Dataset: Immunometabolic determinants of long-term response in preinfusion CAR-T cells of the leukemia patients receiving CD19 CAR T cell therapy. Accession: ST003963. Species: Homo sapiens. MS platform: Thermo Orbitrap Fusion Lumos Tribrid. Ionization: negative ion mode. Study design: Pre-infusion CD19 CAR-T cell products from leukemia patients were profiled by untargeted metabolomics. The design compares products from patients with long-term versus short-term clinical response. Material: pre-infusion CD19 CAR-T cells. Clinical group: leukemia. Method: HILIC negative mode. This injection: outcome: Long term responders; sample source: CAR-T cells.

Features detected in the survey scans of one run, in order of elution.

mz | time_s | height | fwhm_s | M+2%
147.0299 | 504 | 1.5e5 | 13 | -
257.0277 | 504 | 1.3e5 | 2 | -
336.9641 | 504 | 7.1e4 | 31 | -
159.0663 | 504 | 6.4e4 | 86 | -
139.0012 | 504 | 6.4e4 | 3 | -
213.0491 | 504 | 6.3e4 | 6 | -
202.0521 | 504 | 6.2e4 | 6 | -
159.0299 | 504 | 5.9e4 | 7 | -
237.0617 | 504 | 5.7e4 | 3 | -
199.0228 | 504 | 4.6e4 | 16 | -
132.0303 | 504 | 4.5e4 | 7 | -
97.0295 | 504 | 4.3e4 | 7 | -
200.0338 | 504 | 3.5e4 | 5 | -
201.1139 | 504 | 2.9e4 | 50 | -
311.1092 | 504 | 2.8e4 | 4 | -
296.0515 | 504 | 1.3e5 | 7 | -
182.0222 | 504 | 4.1e4 | 5 | -
202.1154 | 504 | 4.0e4 | 11 | -
295.0046 | 504 | 3.8e4 | 30 | -
305.0114 | 504 | 3.4e4 | 8 | -
177.0406 | 504 | 3.4e4 | 22 | -
140.0117 | 504 | 3.0e4 | 7 | -
308.0987 | 505 | 8.4e4 | 9 | -
202.0458 | 505 | 6.7e4 | 5 | -
388.0139 | 505 | 4.0e4 | 7 | -
314.9793 | 505 | 3.8e4 | 31 | -
124.1219 | 505 | 2.6e5 | 12 | -
213.0171 | 505 | 2.8e4 | 15 | -
94.9806 | 506 | 2.8e5 | 7 | -
87.0088 | 506 | 2.6e5 | 3 | -
121.0295 | 507 | 1.9e5 | 99 | -
377.0853 | 507 | 5.7e4 | 7 | -
172.9647 | 507 | 4.4e4 | 3 | -
172.9664 | 507 | 3.6e4 | 8 | -
221.0664 | 507 | 3.2e4 | 17 | -
115.0401 | 508 | 2.1e5 | 67 | -
116.0254 | 508 | 1.8e5 | 11 | -
91.0302 | 508 | 1.3e5 | 9 | -
250.9937 | 508 | 8.9e4 | 6 | -
200.9551 | 508 | 4.3e4 | 8 | -
346.8786 | 508 | 3.2e4 | 10 | -
268.9012 | 508 | 5.2e4 | 15 | -
146.9659 | 508 | 4.7e4 | 7 | -
282.9576 | 508 | 4.5e4 | 21 | -
458.8978 | 508 | 2.9e4 | 33 | -
197.0071 | 508 | 2.7e4 | 7 | -
202.0580 | 509 | 1.8e5 | 4 | -
313.0904 | 509 | 3.7e4 | 3 | -
299.0295 | 509 | 2.8e4 | 25 | -
168.9907 | 509 | 1.8e5 | 9 | -
364.8890 | 509 | 6.1e4 | 12 | -
211.9308 | 509 | 4.7e4 | 20 | -
289.9082 | 510 | 2.9e4 | 11 | -
336.8985 | 511 | 4.1e4 | 18 | -
201.6827 | 512 | 8.3e4 | 8 | -
288.9689 | 512 | 6.4e4 | 7 | -
115.0037 | 512 | 2.8e5 | 9 | -
121.0445 | 512 | 2.4e5 | 11 | -
202.0487 | 512 | 6.4e4 | 3 | -
71.0138 | 512 | 3.3e4 | 18 | -
263.9396 | 513 | 1.0e5 | 60 | -
368.0375 | 513 | 9.6e4 | 6 | -
153.9911 | 513 | 6.4e4 | 8 | -
424.0333 | 513 | 6.3e4 | 5 | -
502.0107 | 513 | 4.3e4 | 5 | -
510.0619 | 513 | 3.9e4 | 6 | -
138.9707 | 513 | 3.5e4 | 5 | -
532.0438 | 513 | 3.2e4 | 7 | -
201.0772 | 513 | 3.0e4 | 56 | -
472.1587 | 513 | 2.8e4 | 3 | -
466.0145 | 513 | 6.8e4 | 6 | -
450.0409 | 513 | 5.3e4 | 6 | -
215.0922 | 513 | 3.7e4 | 57 | -
205.0821 | 513 | 3.4e4 | 13 | -
124.1219 | 514 | 2.5e5 | 11 | -
171.0064 | 514 | 1.4e5 | 6 | -
202.1152 | 514 | 6.5e4 | 3 | -
173.0041 | 514 | 6.1e4 | 20 | -
136.9912 | 514 | 5.5e4 | 99 | -
120.0605 | 514 | 3.7e4 | 112 | -
202.0186 | 514 | 3.0e4 | 5 | -
444.0329 | 514 | 2.9e4 | 6 | -
94.9807 | 514 | 3.0e5 | 17 | -
111.0200 | 514 | 2.9e5 | 37 | -
175.0248 | 514 | 1.2e5 | 3 | -
260.9755 | 514 | 5.0e4 | 17 | -
331.0718 | 514 | 3.8e4 | 6 | -
112.9993 | 515 | 3.0e5 | 50 | -
202.1200 | 515 | 3.6e4 | 13 | -
167.0359 | 515 | 2.7e4 | 34 | -
129.0557 | 515 | 1.6e5 | 26 | -
202.4755 | 516 | 6.7e4 | 5 | -
187.0725 | 516 | 6.0e4 | 7 | -
416.8760 | 516 | 3.8e4 | 12 | -
586.0956 | 516 | 3.0e4 | 5 | -
256.8955 | 516 | 5.3e4 | 13 | -
394.8396 | 516 | 3.4e4 | 15 | -
334.8729 | 517 | 9.4e4 | 12 | -
156.9978 | 517 | 6.6e4 | 67 | -
172.9659 | 517 | 3.5e4 | 9 | -
358.9092 | 517 | 3.1e4 | 12 | -
233.9784 | 517 | 6.1e4 | 44 | -
399.1442 | 517 | 4.7e4 | 8 | -
274.9062 | 517 | 3.6e4 | 14 | -
134.0176 | 518 | 3.5e4 | 28 | -
243.0617 | 518 | 2.8e4 | 7 | -
202.0994 | 518 | 1.4e5 | 11 | -
427.0134 | 518 | 1.2e5 | 6 | -
338.8984 | 518 | 6.7e4 | 15 | -
224.9891 | 518 | 4.4e4 | 33 | -
202.1120 | 518 | 4.3e4 | 14 | -
201.0260 | 518 | 3.8e4 | 31 | -
478.9829 | 518 | 3.4e4 | 5 | -
464.9693 | 518 | 3.3e4 | 5 | -
152.0023 | 518 | 3.3e4 | 4 | -
208.9837 | 518 | 2.9e4 | 31 | -
278.9315 | 518 | 2.7e4 | 21 | -
345.0104 | 519 | 2.5e5 | 5 | -
405.0318 | 519 | 6.9e4 | 5 | -
401.0055 | 519 | 6.9e4 | 5 | -
302.0045 | 519 | 4.2e4 | 6 | -
442.9872 | 519 | 4.2e4 | 6 | -
230.9796 | 519 | 2.9e4 | 34 | -
175.0722 | 520 | 3.6e4 | 10 | -
242.9651 | 520 | 3.6e4 | 5 | -
232.9750 | 521 | 2.4e5 | 20 | -
234.9757 | 521 | 2.4e5 | 30 | -
128.0353 | 521 | 2.2e5 | 6 | -
217.0028 | 521 | 2.1e5 | 40 | -
165.0193 | 521 | 9.9e4 | 58 | -
268.9420 | 521 | 9.8e4 | 22 | -
311.0149 | 521 | 9.0e4 | 5 | -
267.0722 | 521 | 6.2e4 | 7 | -
174.9622 | 521 | 6.0e4 | 46 | -
166.9838 | 521 | 5.6e4 | 28 | -
273.8910 | 521 | 4.0e4 | 17 | -
130.9573 | 521 | 3.8e4 | 21 | -
139.0012 | 521 | 3.1e4 | 7 | -
175.0615 | 521 | 2.9e4 | 9 | -
147.0119 | 521 | 2.9e4 | 39 | -
121.0445 | 522 | 2.3e5 | 7 | -
193.0357 | 522 | 5.1e4 | 6 | -
257.0278 | 522 | 4.8e4 | 7 | -
286.8981 | 522 | 4.3e4 | 30 | -
199.0226 | 522 | 3.9e4 | 3 | -
186.0774 | 522 | 3.6e4 | 19 | -
213.0013 | 522 | 3.5e4 | 34 | -
231.9781 | 522 | 3.4e4 | 31 | -
202.0224 | 522 | 3.3e4 | 3 | -
299.0065 | 522 | 3.0e4 | 9 | -
73.0295 | 522 | 2.7e5 | 5 | -
115.0401 | 522 | 1.9e5 | 8 | -
98.0247 | 522 | 1.6e5 | 127 | -
103.0037 | 522 | 1.4e5 | 3 | -
99.0088 | 522 | 1.1e5 | 189 | -
236.9711 | 522 | 7.0e4 | 23 | -
96.0092 | 522 | 4.7e4 | 43 | -
173.0455 | 522 | 4.4e4 | 60 | -
127.0765 | 522 | 3.2e4 | 43 | -
123.0089 | 522 | 2.9e4 | 63 | -
88.0040 | 523 | 2.5e5 | 66 | -
332.0341 | 523 | 2.8e4 | 2 | -
250.0307 | 524 | 2.1e5 | 3 | -
228.0488 | 524 | 1.5e5 | 3 | -
369.0217 | 524 | 1.4e5 | 3 | -
359.0451 | 524 | 9.7e4 | 2 | -
171.0662 | 524 | 9.1e4 | 59 | -
363.9750 | 524 | 7.0e4 | 2 | -
341.9926 | 524 | 6.9e4 | 2 | -
309.9687 | 524 | 6.0e4 | 2 | -
259.9862 | 524 | 4.8e4 | 2 | -
423.9424 | 524 | 4.7e4 | 2 | -
191.0675 | 524 | 3.4e4 | 2 | -
266.0046 | 524 | 2.8e5 | 3 | -
114.0275 | 524 | 2.7e5 | 2 | -
287.9864 | 524 | 2.0e5 | 2 | -
138.9705 | 524 | 1.8e5 | 2 | -
315.0810 | 524 | 1.0e5 | 2 | -
195.0543 | 524 | 4.5e4 | 3 | -
120.9713 | 524 | 4.3e4 | 3 | -
328.0586 | 524 | 4.2e4 | 3 | -
357.1040 | 524 | 3.5e4 | 17 | -
198.9838 | 525 | 2.2e5 | 3 | -
312.8910 | 525 | 1.8e5 | 3 | -
456.8463 | 525 | 1.4e5 | 2 | -
138.9802 | 525 | 1.4e5 | 8 | -
276.8952 | 525 | 1.3e5 | 2 | -
175.9465 | 525 | 1.1e5 | 5 | -
265.9288 | 525 | 8.5e4 | 2 | -
335.0750 | 525 | 7.7e4 | 2 | -
298.9316 | 525 | 7.3e4 | 3 | -
330.9017 | 525 | 7.3e4 | 2 | -
258.9501 | 525 | 6.4e4 | 3 | -
466.9991 | 525 | 6.2e4 | 3 | -
270.9679 | 525 | 6.0e4 | 2 | -
313.0442 | 525 | 5.4e4 | 4 | -
306.9895 | 525 | 4.8e4 | 2 | -
238.9099 | 525 | 4.7e4 | 5 | -
166.9752 | 525 | 4.6e4 | 2 | -
299.9579 | 525 | 3.6e4 | 3 | -
